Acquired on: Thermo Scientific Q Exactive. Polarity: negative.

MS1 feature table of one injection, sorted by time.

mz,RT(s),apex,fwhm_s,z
105.046,588,3.6e4,27,-
74.024,590,1.2e5,28,-
114.019,590,8.5e4,253,-
216.901,590,7.0e4,15,-
214.083,590,6.2e4,53,-
218.999,590,5.2e4,21,-
131.994,590,4.7e4,16,-
128.045,590,4.3e4,20,-
124.051,590,4.3e4,11,-
274.961,590,3.9e4,39,-
189.954,590,3.9e4,21,-
108.045,590,3.6e4,14,-
119.035,591,1.8e5,58,-
88.004,591,9.6e4,49,-
200.023,591,9.3e4,38,-
219.007,591,8.3e4,30,-
215.015,591,7.8e4,30,-
105.979,591,6.2e4,48,-
164.035,591,4.9e4,39,-
87.009,592,1.8e5,125,-
215.065,592,1.2e5,17,-
87.020,592,1.1e5,42,-
161.035,592,7.4e4,27,-
235.181,592,6.6e4,51,-
226.120,592,5.8e4,8,-
145.040,592,4.8e4,27,-
168.066,594,3.3e5,39,1
233.056,594,1.8e5,17,-
286.088,594,1.4e5,15,-
226.801,594,1.0e5,18,-
252.083,594,9.0e4,17,-
354.102,594,7.1e4,10,-
288.085,594,6.8e4,15,-
100.004,594,6.4e4,28,-
180.037,594,6.3e4,24,-
239.059,594,5.1e4,42,-
192.105,594,4.4e4,11,-
157.024,594,4.4e4,18,-
211.134,594,3.7e4,24,-
155.874,595,3.0e5,46,-
285.157,595,3.0e5,13,-
317.139,595,2.8e5,12,-
338.164,595,1.3e5,13,-
157.872,595,1.1e5,28,-
227.057,595,1.1e5,6,-
441.153,595,8.9e4,15,-
138.860,595,8.7e4,21,-
254.143,595,7.4e4,7,-
173.829,595,5.7e4,10,-
335.105,595,5.6e4,10,-
304.024,595,5.2e4,11,-
110.025,595,4.6e4,27,-
248.054,595,4.5e4,10,-
93.046,595,4.3e4,14,-
125.097,595,4.2e4,31,-
205.075,595,3.8e4,8,-
246.066,597,3.5e5,20,-
224.803,597,2.8e5,14,-
343.172,597,2.6e5,11,1
219.020,597,2.5e5,11,-
146.045,597,2.2e5,8,-
430.223,597,1.9e5,10,1
336.148,597,1.8e5,13,-
221.018,597,1.6e5,11,-
228.064,597,1.4e5,17,-
227.075,597,1.3e5,10,-
269.121,597,1.3e5,13,-
299.138,597,1.2e5,11,-
149.024,597,1.1e5,90,-
227.985,597,1.1e5,12,-
382.117,597,1.0e5,11,-
222.021,597,1.0e5,14,-
171.832,597,9.7e4,8,-
190.043,597,9.4e4,12,-
121.014,597,8.9e4,53,-
365.166,597,8.7e4,14,-
137.035,597,8.3e4,27,-
323.156,597,6.2e4,10,-
304.052,597,5.2e4,6,-
308.044,597,5.1e4,15,-
292.069,597,4.5e4,10,-
188.046,598,2.7e5,17,-
167.836,598,2.4e5,12,-
170.079,598,2.4e5,17,-
169.833,598,2.2e5,12,-
306.049,598,1.5e5,14,-
414.246,598,1.0e5,10,-
264.032,598,1.0e5,13,-
227.201,598,9.7e4,8,-
225.795,598,9.1e4,18,-
267.090,598,8.4e4,25,-
512.226,598,8.2e4,8,-
108.937,598,8.0e4,58,-
294.093,598,7.9e4,18,-
314.155,598,7.6e4,11,-
123.946,598,7.5e4,20,-
254.075,598,7.1e4,6,-
219.977,598,6.0e4,10,-
423.286,598,5.9e4,14,-
312.038,598,5.7e4,22,-
102.019,598,5.5e4,14,-
138.860,598,5.1e4,27,-
190.121,598,3.8e4,27,-
204.055,599,2.7e5,20,-
214.069,599,1.5e5,11,-
223.798,599,1.4e5,18,-
399.142,599,7.9e4,17,-
158.082,599,6.8e4,11,-
251.111,599,6.6e4,11,-
101.981,599,6.3e4,63,-
159.066,599,5.4e4,21,-
229.983,599,5.2e4,6,-
143.915,599,4.7e4,13,-
470.215,599,4.4e4,6,-
116.043,599,4.2e4,12,-
130.070,601,3.2e5,15,1
116.972,601,2.8e5,56,-
214.833,601,2.7e5,17,-
221.800,601,1.6e5,21,-
123.858,601,8.0e4,21,-
130.152,601,6.4e4,12,-
74.962,601,6.2e4,60,-
130.229,601,4.7e4,11,-
159.085,601,4.2e4,28,-
147.946,602,3.8e5,97,-
77.015,602,1.9e5,45,-
130.113,602,1.0e5,10,-
370.079,602,9.1e4,22,-
176.981,602,9.1e4,41,-
150.002,602,7.4e4,112,-
130.119,602,6.8e4,17,-
377.122,602,6.5e4,15,-
130.117,602,4.4e4,17,-
137.027,602,4.3e4,17,-
247.069,602,3.9e4,15,-
180.925,602,3.7e4,42,-
212.834,604,3.0e5,18,-
130.066,604,2.1e5,11,-
148.906,604,2.0e5,21,-
171.102,604,1.1e5,140,-
216.830,604,1.1e5,14,-
103.956,604,1.0e5,28,-
118.969,604,1.0e5,69,-
328.069,604,9.6e4,42,-
355.093,604,7.0e4,13,-
135.956,604,6.0e4,25,-
105.955,604,5.2e4,10,-
309.170,604,4.7e4,31,-
171.957,604,3.8e4,61,-
204.970,605,7.9e4,56,-
157.872,605,7.0e4,18,-
122.025,605,6.9e4,33,-
194.955,605,6.6e4,10,-
198.954,605,5.6e4,37,-
136.991,605,5.4e4,118,-
197.048,605,4.6e4,8,-
171.020,605,4.5e4,23,-
159.023,605,4.3e4,21,-
128.072,606,2.7e5,47,-
112.040,606,5.2e4,147,-
156.965,606,5.1e4,48,-
120.012,606,4.0e4,10,-
110.036,606,3.8e4,77,-
147.020,606,3.6e4,112,-
105.960,606,3.6e4,6,-
199.055,609,3.2e5,28,-
90.971,609,1.9e5,77,-
131.071,609,6.0e4,82,-
213.015,609,4.4e4,47,-
159.015,609,3.8e4,63,-
177.092,609,3.6e4,19,-
129.056,611,3.6e5,169,-
175.984,611,3.0e5,42,-
158.939,611,8.1e4,18,-
205.867,611,3.8e4,30,-
134.047,612,3.5e5,118,-
147.987,612,2.3e5,7,-
148.102,612,1.8e5,13,-
140.964,612,8.0e4,10,-
301.120,612,7.8e4,13,-
131.994,612,6.3e4,27,-
149.043,614,1.5e5,20,-
141.070,614,8.5e4,11,-
144.030,614,5.3e4,24,-
100.040,615,1.3e5,22,-
244.031,615,9.4e4,17,-
153.922,615,5.1e4,76,-
306.033,616,1.7e5,36,-
206.002,616,1.5e5,41,-
222.012,616,1.3e5,35,-
264.022,616,1.1e5,36,-
319.076,616,7.5e4,27,-
270.039,616,5.2e4,36,-
207.999,616,4.4e4,41,-
147.986,618,2.6e5,7,-
290.055,618,9.9e4,39,-
188.036,618,9.4e4,30,-
232.026,618,4.9e4,30,-
239.978,618,4.8e4,33,-
333.148,618,4.0e4,20,-
123.989,621,1.1e5,36,-
180.926,621,4.2e4,23,-
332.144,622,3.7e5,22,-
181.009,622,1.2e5,80,-
130.134,624,2.8e5,10,-
130.040,628,2.7e5,10,-
233.021,628,1.6e5,38,-
147.987,629,1.1e5,7,-
217.106,629,3.8e4,22,-
140.964,631,8.7e4,12,-
216.902,631,4.5e4,7,-
217.104,638,6.1e4,16,-
388.036,640,3.6e4,42,-
141.069,641,8.0e4,10,-
346.025,641,6.6e4,39,-
240.964,643,6.3e4,39,-
246.981,643,4.0e4,53,-
140.963,644,1.1e5,13,-
143.991,645,1.3e5,89,-
223.020,645,1.0e5,72,-
381.009,645,4.6e4,19,-
338.998,645,4.5e4,21,-
322.967,647,4.1e4,22,-
256.995,648,1.6e5,25,-
148.101,648,3.5e4,18,-
141.070,650,1.1e5,17,-
177.967,650,3.7e4,80,-
180.143,656,3.4e5,4,-
238.025,657,3.1e5,20,1
202.048,657,2.4e5,40,1
459.108,657,1.0e5,16,-
278.043,657,6.6e4,27,-
441.080,657,6.0e4,14,-
443.131,657,4.8e4,17,-
541.111,657,4.6e4,17,-
211.882,657,4.5e4,60,-
414.129,657,4.5e4,13,-
481.090,657,3.9e4,20,-
435.064,657,3.8e4,17,-
119.050,659,3.1e5,19,1
93.034,659,2.5e5,20,-
405.104,659,1.3e5,16,1
361.140,659,1.3e5,13,1
181.064,659,1.2e5,19,-
236.024,659,9.7e4,29,-
580.160,659,7.6e4,11,1
216.043,659,7.2e4,13,-
586.178,659,4.6e4,11,-
276.054,660,1.1e5,17,-
399.096,660,6.0e4,11,-
148.970,660,5.1e4,29,-
180.144,661,3.3e5,10,1
179.990,661,3.0e5,20,1
399.087,661,5.4e4,14,-
147.023,661,4.5e4,25,-
107.050,661,4.4e4,46,-
123.946,661,3.8e4,26,-
338.056,663,3.9e5,23,1
420.059,663,1.1e5,26,-
284.051,663,1.0e5,40,-
344.072,663,9.0e4,30,1
322.078,664,1.3e5,24,-
140.964,664,1.3e5,27,-
216.901,664,1.1e5,27,-
360.038,664,7.7e4,27,-
314.011,664,3.9e4,26,-
202.029,666,2.0e5,46,-
217.106,666,8.7e4,19,-
130.135,666,6.7e4,17,-
278.034,667,1.6e5,27,1
234.976,667,1.1e5,52,-
314.946,667,5.9e4,42,-
127.001,667,5.9e4,68,-
193.911,667,5.1e4,72,-
180.923,667,3.6e4,39,-
220.996,669,2.1e5,42,-
124.984,669,6.4e4,67,-
115.004,669,5.3e4,26,-
200.934,670,3.7e4,38,-
299.006,672,2.5e5,41,-
283.028,672,1.0e5,42,-
374.992,673,1.3e5,38,-
183.004,673,1.0e5,49,-
236.992,673,9.7e4,46,-
166.014,673,8.4e4,43,-
359.015,673,8.0e4,16,-
236.971,673,3.9e4,46,-
77.015,674,9.4e4,32,-
213.015,674,3.6e4,17,-
122.024,676,5.4e4,69,-
356.064,676,5.3e4,6,-
202.987,676,4.1e4,48,-
162.019,676,4.1e4,74,-
274.061,677,3.8e5,18,1
132.982,677,2.8e5,21,-
210.999,677,2.2e5,40,-
148.040,677,9.7e4,26,-
181.014,677,6.9e4,11,-
215.129,677,6.2e4,7,-
254.170,679,3.6e5,7,-
258.083,679,2.0e5,17,-
90.971,679,1.8e5,9,-
146.046,679,1.8e5,9,-
360.152,679,1.3e5,7,-
380.163,679,1.2e5,7,-
156.121,679,8.6e4,7,-
137.024,679,7.2e4,144,-
223.024,679,6.9e4,6,-
112.104,679,5.9e4,6,-
432.083,679,5.4e4,10,-
82.030,679,5.3e4,16,-
152.071,679,4.9e4,11,-
370.026,679,4.5e4,6,-
194.045,679,3.8e4,7,-
199.055,680,2.8e5,13,1
334.137,680,2.4e5,8,-
126.019,680,2.2e5,11,-
232.050,680,2.0e5,18,-
281.039,680,1.6e5,8,-
232.038,680,1.5e5,7,-
108.022,680,1.3e5,8,-
134.061,680,1.2e5,11,-
263.016,680,1.0e5,6,-
182.057,680,1.0e5,7,-
132.030,680,1.0e5,7,-
201.113,680,9.6e4,8,-
94.030,680,9.2e4,10,-
182.009,680,8.3e4,10,-
200.968,680,7.6e4,8,-
136.040,680,6.5e4,39,-
109.029,680,6.5e4,8,-
211.108,680,6.4e4,6,-
336.134,680,6.2e4,6,-
112.937,680,5.6e4,8,-
141.030,680,5.3e4,7,-
278.064,680,4.8e4,8,-
154.965,680,4.1e4,6,-
110.025,680,4.1e4,24,-
173.082,680,3.8e4,11,-
420.104,682,2.8e5,10,1
281.107,682,2.4e5,13,1
214.833,682,2.1e5,13,-
111.020,682,1.8e5,144,-
221.951,682,1.7e5,11,-
208.985,682,1.6e5,6,-
190.039,682,1.5e5,17,-
221.800,682,1.3e5,11,-
108.029,682,1.2e5,10,-
313.119,682,1.0e5,11,-
398.123,682,7.7e4,11,-
183.974,682,7.4e4,6,-
124.905,682,7.0e4,16,-
122.024,682,6.3e4,30,-
234.035,682,6.2e4,6,-
207.002,682,5.5e4,7,-
463.107,682,4.6e4,6,-
125.035,682,4.5e4,18,-
199.097,682,4.4e4,7,-
127.040,682,3.7e4,100,-
212.834,683,2.3e5,13,-
117.115,683,2.3e5,13,-
215.837,683,1.7e5,24,-
393.086,683,1.2e5,10,-
217.835,683,8.5e4,18,-
100.933,683,7.7e4,11,-
155.082,683,7.5e4,8,-
292.033,683,7.1e4,16,-
415.067,683,7.1e4,8,-
289.108,683,6.6e4,14,-
251.097,683,6.1e4,6,-
534.151,683,6.0e4,11,-
205.867,683,5.8e4,13,-
354.085,683,5.6e4,7,-
164.035,683,5.5e4,31,-
180.030,683,4.6e4,30,-
170.082,683,4.3e4,24,-
193.025,683,3.7e4,27,-
379.112,684,2.7e5,7,-
156.064,684,2.4e5,14,-
233.150,684,1.5e5,8,-
192.061,684,1.2e5,7,-
223.798,684,1.2e5,14,-
103.003,684,1.1e5,26,-
205.004,684,1.1e5,11,-
236.096,684,1.0e5,13,-
200.054,684,1.0e5,13,-
225.795,684,8.2e4,13,-
215.997,684,7.9e4,13,-
214.048,684,7.2e4,14,-
121.014,684,6.8e4,27,-
136.893,684,6.0e4,18,-
241.217,684,5.6e4,26,-
80.917,684,5.2e4,50,-
331.118,684,5.2e4,16,-
349.091,684,4.9e4,8,-
157.050,684,4.7e4,37,-
315.141,684,4.5e4,13,-
395.082,684,4.4e4,6,-
397.101,684,4.3e4,11,-
220.971,684,3.6e4,20,-
